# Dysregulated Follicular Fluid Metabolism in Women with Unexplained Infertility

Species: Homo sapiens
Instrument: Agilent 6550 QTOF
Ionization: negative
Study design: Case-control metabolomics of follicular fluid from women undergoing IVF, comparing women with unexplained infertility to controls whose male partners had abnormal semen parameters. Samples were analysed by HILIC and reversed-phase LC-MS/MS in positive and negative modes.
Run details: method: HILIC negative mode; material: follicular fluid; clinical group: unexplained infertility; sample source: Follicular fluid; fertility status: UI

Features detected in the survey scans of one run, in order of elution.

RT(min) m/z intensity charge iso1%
7.71 358.0114 7.2e2 - -
7.71 124.0143 6.5e2 - -
7.71 885.0313 5.9e2 - -
7.71 955.0385 5.5e2 - -
7.73 400.0003 1.0e3 - -
7.73 841.1339 8.1e2 - -
7.73 602.5226 6.3e2 - -
7.73 188.0520 6.0e2 - -
7.73 333.0669 5.8e2 - -
7.73 318.0896 5.4e2 - -
7.73 935.0406 5.2e2 - -
7.73 805.0216 5.2e2 - -
7.73 881.0341 5.1e2 - -
7.73 404.1399 5.1e2 - -
7.73 485.1045 4.8e2 - -
7.77 249.9713 1.2e3 - -
7.77 433.0629 1.0e3 - -
7.77 332.0646 8.7e2 - -
7.77 347.1279 7.7e2 - -
7.77 499.0679 6.7e2 - -
7.77 405.1040 6.6e2 - -
7.77 618.0702 6.3e2 - -
7.77 331.9143 6.0e2 - -
7.77 450.0612 5.7e2 - -
7.80 291.0417 1.3e3 - -
7.80 132.9929 7.4e2 - -
7.80 865.0213 5.0e2 - -
7.87 442.0636 1.0e3 - -
7.87 431.0827 8.8e2 - -
7.87 309.0457 7.7e2 - -
7.87 333.1049 7.5e2 - -
7.87 401.9978 6.8e2 - -
7.87 283.2595 6.6e2 - -
7.87 275.9313 4.7e2 - -
7.89 294.1773 1.0e3 - -
7.89 255.2288 7.9e2 - -
7.89 432.1306 5.8e2 - -
7.89 397.0946 5.5e2 - -
7.89 455.2087 5.4e2 - -
7.89 713.0145 4.4e2 - -
7.89 261.1306 4.3e2 - -
7.90 394.2758 1.5e3 - -
7.90 481.0586 1.3e3 - -
7.90 220.0594 9.6e2 - -
7.90 187.0951 8.8e2 - -
7.90 112.9838 6.1e2 - -
7.90 202.0667 5.7e2 - -
7.90 343.2068 5.6e2 - -
7.90 813.0378 4.7e2 - -
7.90 358.9891 4.5e2 - -
7.92 515.0562 8.7e2 - -
7.92 256.8202 8.1e2 - -
7.92 276.9749 7.6e2 - -
7.92 335.1236 7.2e2 - -
7.92 255.0466 7.2e2 - -
7.92 263.0512 6.5e2 - -
7.92 615.0881 6.0e2 - -
7.92 382.9883 5.9e2 - -
7.92 187.0206 5.7e2 - -
7.92 483.0564 5.7e2 - -
7.92 588.3003 5.0e2 - -
7.92 315.1764 4.9e2 - -
7.96 359.0923 1.6e3 - -
7.96 218.1000 1.2e3 - -
7.96 541.1316 9.2e2 - -
7.96 396.2734 7.5e2 - -
7.96 501.1725 6.7e2 - -
7.96 188.0329 5.7e2 - -
7.96 369.0994 5.0e2 - -
7.96 999.0571 4.8e2 - -
8.00 332.9113 1.1e3 - -
8.00 334.1399 6.3e2 - -
8.00 485.1724 6.0e2 - -
8.00 893.0184 4.7e2 - -
8.07 222.9884 9.4e2 - -
8.11 256.0559 1.3e3 - -
8.11 464.2966 1.3e3 1 49
8.11 312.1674 1.0e3 - -
8.11 726.0902 9.6e2 1 52
8.11 421.1490 8.7e2 - -
8.11 177.9068 8.0e2 - -
8.11 436.0706 7.9e2 - -
8.11 433.1667 6.7e2 - -
8.11 329.9179 6.7e2 - -
8.11 985.0563 5.4e2 - -
8.11 502.2030 5.3e2 - -
8.11 197.0039 5.2e2 - -
8.11 405.1738 5.0e2 - -
8.11 383.1759 4.9e2 - -
8.11 437.0719 4.4e2 - -
8.14 270.0375 1.3e3 - -
8.14 158.9761 7.7e2 - -
8.14 258.8180 6.2e2 - -
8.14 283.2588 5.6e2 - -
8.14 307.0329 5.3e2 - -
8.20 299.0237 8.1e2 - -
8.20 419.1185 7.5e2 - -
8.20 366.2446 7.0e2 - -
8.20 450.0682 5.5e2 - -
8.26 216.0951 1.7e3 - -
